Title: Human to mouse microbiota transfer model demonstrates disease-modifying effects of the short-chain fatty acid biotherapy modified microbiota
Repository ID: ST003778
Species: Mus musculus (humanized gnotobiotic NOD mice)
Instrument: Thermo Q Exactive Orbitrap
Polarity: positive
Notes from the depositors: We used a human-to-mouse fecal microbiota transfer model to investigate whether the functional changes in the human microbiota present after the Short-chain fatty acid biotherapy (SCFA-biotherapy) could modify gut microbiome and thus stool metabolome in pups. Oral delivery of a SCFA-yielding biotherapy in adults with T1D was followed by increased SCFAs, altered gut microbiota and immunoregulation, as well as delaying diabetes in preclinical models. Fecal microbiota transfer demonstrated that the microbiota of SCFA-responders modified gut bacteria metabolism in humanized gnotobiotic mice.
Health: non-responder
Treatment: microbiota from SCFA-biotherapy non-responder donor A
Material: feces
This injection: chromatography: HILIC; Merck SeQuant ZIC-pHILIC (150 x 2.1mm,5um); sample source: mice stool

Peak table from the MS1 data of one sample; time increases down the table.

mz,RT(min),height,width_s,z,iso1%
313.1116,6.45,1.3e6,27,-,-
216.0871,6.47,1.3e6,61,-,-
100.0627,6.47,1.1e6,8,-,-
100.0827,6.48,2.0e6,22,-,-
100.0869,6.48,1.9e6,16,-,-
237.0870,6.48,1.4e6,51,-,-
100.0889,6.48,1.2e6,12,-,-
118.0864,6.51,1.2e6,82,-,-
129.0548,6.54,1.1e6,36,-,-
100.0678,6.54,1.1e6,12,-,-
452.1540,6.56,1.5e6,61,-,-
100.0654,6.56,1.5e6,26,-,-
217.0716,6.62,1.0e6,28,-,-
134.0814,6.65,2.1e6,79,-,-
130.1593,6.70,1.4e6,66,-,-
383.1535,6.70,1.4e6,55,-,-
192.1387,6.79,1.1e6,113,-,-
100.0827,6.82,1.2e6,12,-,-
295.0806,6.93,1.1e6,66,-,-
186.0939,7.00,1.5e6,59,-,-
276.1962,7.37,1.8e6,60,-,-
586.3421,7.40,1.4e6,18,-,-
119.0818,7.43,2.2e6,6,-,-
103.0868,7.43,1.8e6,6,-,-
452.3224,7.43,1.8e6,65,-,-
144.9826,7.45,4.3e6,13,-,-
146.9808,7.45,2.1e6,13,-,-
400.2452,7.45,1.1e6,29,-,-
231.1708,7.46,3.3e6,13,-,-
195.1233,7.46,1.0e6,15,-,-
411.1934,7.49,1.1e6,12,-,-
424.3070,7.51,1.4e6,13,-,-
395.1612,7.51,1.4e6,43,-,-
373.2745,7.52,1.2e6,6,-,-
623.2823,7.52,1.2e6,6,-,-
240.0696,7.52,1.1e6,5,-,-
362.2545,7.54,3.4e6,6,1,19
351.1549,7.54,3.2e6,14,-,-
389.1711,7.54,1.5e6,11,-,-
309.2064,7.54,1.3e6,15,-,-
293.2121,7.55,1.4e6,5,-,-
630.2990,7.55,1.4e6,5,-,-
524.3721,7.57,1.9e6,7,-,-
245.1865,7.57,1.7e6,8,-,-
325.1553,7.57,1.4e6,6,-,-
483.1300,7.57,1.3e6,4,-,-
556.2990,7.58,2.2e6,14,-,-
701.4945,7.58,2.1e6,6,1,52
391.2084,7.58,1.6e6,11,-,-
362.1239,7.60,4.1e6,32,-,-
239.1396,7.60,4.0e6,12,-,-
281.0924,7.60,3.8e6,8,-,-
415.1866,7.60,1.6e6,21,-,-
381.1174,7.60,1.1e6,6,-,-
350.1232,7.61,2.8e6,10,-,-
425.1923,7.61,2.3e6,6,-,-
327.1076,7.61,2.2e6,14,-,-
365.1711,7.61,2.1e6,20,-,-
337.1401,7.61,1.9e6,19,-,-
281.1150,7.61,1.6e6,12,-,-
264.0870,7.61,1.6e6,14,-,-
453.8462,7.61,1.6e6,9,-,-
183.0660,7.61,1.4e6,5,-,-
352.1389,7.63,5.0e6,7,-,-
397.1132,7.63,4.6e6,61,-,-
243.0872,7.63,4.2e6,9,-,-
473.2136,7.63,4.1e6,5,-,-
354.1549,7.63,4.1e6,7,-,-
323.1242,7.63,3.9e6,6,-,-
322.1427,7.63,3.8e6,4,-,-
370.1492,7.63,3.8e6,64,-,-
364.1387,7.63,3.5e6,7,-,-
306.1339,7.63,3.4e6,16,-,-
426.2623,7.63,3.4e6,5,-,-
468.1859,7.63,3.1e6,7,-,-
321.1446,7.63,3.0e6,24,-,-
335.1609,7.63,2.7e6,33,-,-
378.1189,7.63,2.5e6,11,-,-
338.1603,7.63,2.4e6,6,-,-
366.1558,7.63,2.3e6,9,-,-
381.1671,7.63,2.1e6,16,-,-
356.1706,7.63,2.1e6,7,-,-
378.1557,7.63,1.9e6,9,-,-
302.3061,7.63,1.9e6,12,-,-
407.1834,7.63,1.7e6,5,-,-
667.3816,7.63,1.7e6,9,-,-
362.1440,7.63,1.7e6,11,-,-
393.1673,7.63,1.6e6,9,-,-
268.1303,7.63,1.4e6,18,-,-
466.1720,7.63,1.3e6,13,-,-
318.1344,7.63,1.3e6,28,-,-
340.1750,7.63,1.3e6,5,-,-
399.1511,7.63,1.2e6,18,-,-
230.1588,7.63,1.2e6,6,-,-
254.1506,7.63,1.2e6,7,-,-
374.1811,7.63,1.1e6,15,-,-
512.2041,7.63,1.1e6,9,-,-
266.1246,7.64,5.2e6,6,-,-
340.1381,7.64,4.8e6,21,-,-
220.0979,7.64,4.7e6,11,-,-
